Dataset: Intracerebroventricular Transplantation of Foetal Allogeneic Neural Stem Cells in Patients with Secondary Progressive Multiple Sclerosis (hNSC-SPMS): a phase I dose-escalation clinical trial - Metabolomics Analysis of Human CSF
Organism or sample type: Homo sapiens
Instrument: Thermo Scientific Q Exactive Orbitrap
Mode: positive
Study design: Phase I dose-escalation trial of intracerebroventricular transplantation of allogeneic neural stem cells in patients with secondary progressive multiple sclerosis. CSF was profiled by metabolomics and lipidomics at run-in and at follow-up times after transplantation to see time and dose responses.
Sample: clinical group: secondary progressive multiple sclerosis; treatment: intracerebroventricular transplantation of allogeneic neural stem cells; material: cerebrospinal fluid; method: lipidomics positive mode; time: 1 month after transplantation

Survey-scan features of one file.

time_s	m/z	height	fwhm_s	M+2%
170	912.1967	1.8e5	8	73
170	953.2234	1.2e5	8	78
170	469.3290	2.8e4	5	-
170	290.2690	2.2e4	8	-
171	447.3469	1.9e5	9	-
171	505.4003	4.9e4	8	-
173	686.1842	1.4e5	9	-
173	687.1835	1.1e5	9	-
173	459.2856	2.5e4	35	-
173	425.3627	2.3e4	5	-
174	685.1862	1.1e5	8	-
175	595.1369	2.7e5	8	39
175	790.2478	2.3e5	5	49
175	831.2745	1.6e5	5	62
175	707.1690	1.3e5	7	47
175	667.1764	1.3e5	7	-
175	655.1944	1.0e5	8	39
175	563.0747	6.8e4	7	-
175	154.0976	2.9e4	70	-
177	721.5068	2.3e5	7	-
177	663.4537	1.9e5	8	-
177	750.5583	8.8e4	8	-
177	244.1032	6.4e4	69	-
177	300.0243	2.4e4	33	-
178	893.2558	1.9e5	7	68
178	817.1930	5.9e4	8	71
178	221.0872	5.3e4	53	-
178	260.0808	4.6e4	55	-
178	166.0515	2.8e4	31	-
179	852.2293	2.7e5	7	66
179	221.1235	2.5e5	71	-
179	1039.3154	2.3e5	7	92
179	998.2888	2.1e5	7	87
179	142.0350	5.9e4	55	-
179	201.0630	5.9e4	39	-
179	185.0859	5.1e4	46	-
179	199.0756	4.2e4	59	-
179	304.0791	3.0e4	31	-
179	206.0277	2.9e4	35	-
179	205.1172	2.7e4	33	-
179	226.1092	2.6e4	39	-
180	326.0937	1.2e5	38	-
180	179.0766	5.4e4	52	-
180	383.0477	5.2e4	35	-
180	325.0233	2.8e4	31	-
180	163.0636	2.7e4	37	-
180	200.0232	2.5e4	37	-
180	258.9978	2.5e4	31	-
180	202.0562	2.0e4	22	-
182	367.0703	7.1e4	54	-
182	305.1102	2.9e4	42	-
182	195.0542	2.7e4	47	-
182	242.1238	2.7e4	44	-
182	162.0666	2.3e4	22	-
182	198.0803	2.2e4	23	-
182	183.0481	2.0e4	14	-
183	199.9992	2.3e5	62	-
183	760.5852	1.6e5	7	-
183	201.0973	5.8e4	48	-
183	202.1290	4.0e4	39	-
183	203.0768	3.6e4	40	-
183	180.9785	2.8e4	27	-
183	348.1238	2.4e4	23	-
184	219.0303	1.4e5	55	-
184	303.0778	9.9e4	34	-
184	1113.3349	8.2e4	5	-
184	1073.3092	6.8e4	5	-
184	158.0490	5.6e4	44	-
184	241.1227	3.7e4	56	-
184	167.0486	3.5e4	42	-
184	219.1443	3.3e4	40	-
186	218.1066	1.1e5	56	-
186	342.0714	8.9e4	35	-
186	159.0329	8.6e4	47	-
186	319.0555	7.7e4	38	-
186	301.0449	7.3e4	33	-
186	241.0361	7.2e4	40	-
186	200.0959	4.8e4	40	-
186	327.0952	3.5e4	40	-
186	328.0908	3.4e4	38	-
186	219.0542	3.3e4	47	-
186	361.0416	3.1e4	31	-
186	317.0224	2.6e4	25	-
186	186.0858	2.6e4	23	-
186	198.9892	2.3e4	25	-
186	331.1080	2.0e4	18	-
186	206.0875	2.0e4	26	-
187	361.1022	1.9e5	38	15
187	260.1536	7.3e4	52	-
187	158.0127	7.0e4	55	-
187	285.0666	3.6e4	35	-
187	319.0918	3.3e4	33	-
187	284.0467	3.2e4	34	-
187	222.0051	3.0e4	33	-
187	246.1439	2.6e4	29	-
187	239.1260	2.6e4	40	-
187	183.0107	2.6e4	38	-
187	358.0490	2.3e4	22	-
187	227.0563	2.2e4	17	-
187	237.0646	2.0e4	30	-
